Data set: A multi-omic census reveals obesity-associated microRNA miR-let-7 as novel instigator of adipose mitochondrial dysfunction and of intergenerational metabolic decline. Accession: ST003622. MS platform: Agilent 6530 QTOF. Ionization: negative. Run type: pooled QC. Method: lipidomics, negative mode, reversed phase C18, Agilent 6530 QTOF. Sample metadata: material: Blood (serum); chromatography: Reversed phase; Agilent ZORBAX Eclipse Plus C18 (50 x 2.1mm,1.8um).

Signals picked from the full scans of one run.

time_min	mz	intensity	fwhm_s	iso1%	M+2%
14.27	814.996	1.5e3	77	-	-
14.27	373.202	1.4e3	16	-	-
14.27	226.981	1.3e3	19	-	-
14.27	203.104	1.3e3	8	-	-
14.27	303.005	1.3e3	24	-	-
14.27	195.084	1.2e3	7	-	-
14.28	270.090	1.3e3	5	-	-
14.28	202.032	1.2e3	6	-	-
14.28	627.217	1.2e3	7	-	-
14.28	726.980	1.1e3	12	-	-
14.28	189.087	1.1e3	8	-	-
14.29	101.002	2.7e3	6	-	-
14.29	370.009	1.3e3	8	-	-
14.29	363.248	1.2e3	10	-	-
14.30	538.024	1.2e3	13	-	-
14.30	253.032	2.1e3	41	-	-
14.30	221.001	1.4e3	4	-	-
14.30	830.955	1.2e3	4	-	-
14.30	1103.005	1.1e3	46	-	-
14.30	991.021	1.1e3	15	-	-
14.31	384.934	1.4e3	8	-	-
14.31	233.030	1.2e3	6	-	-
14.31	984.002	1.2e3	10	-	-
14.31	202.035	1.2e3	3	-	-
14.31	882.024	1.1e3	45	-	-
14.32	875.019	1.2e3	17	-	-
14.33	174.002	1.2e3	20	-	-
14.34	963.035	1.3e3	28	-	-
14.34	200.973	1.2e3	13	-	-
14.35	449.026	1.4e3	7	-	-
14.35	146.969	1.3e3	9	-	-
14.35	195.085	1.2e3	3	-	-
14.35	322.990	1.3e3	2	-	-
14.35	448.031	1.2e3	6	-	-
14.36	447.014	3.3e3	4	-	-
14.36	283.033	3.3e3	8	-	-
14.37	445.988	1.3e3	13	-	-
14.38	289.022	1.6e3	4	-	-
14.38	309.173	1.4e3	7	-	-
14.38	382.136	1.3e3	7	-	-
14.38	212.101	1.2e3	5	-	-
14.39	370.004	1.3e3	3	-	-
14.42	301.010	1.3e3	2	-	-
14.43	239.000	1.1e3	5	-	-
14.44	154.998	2.2e3	3	-	-
14.45	159.076	2.8e3	11	-	-
14.45	241.096	1.4e3	3	-	-
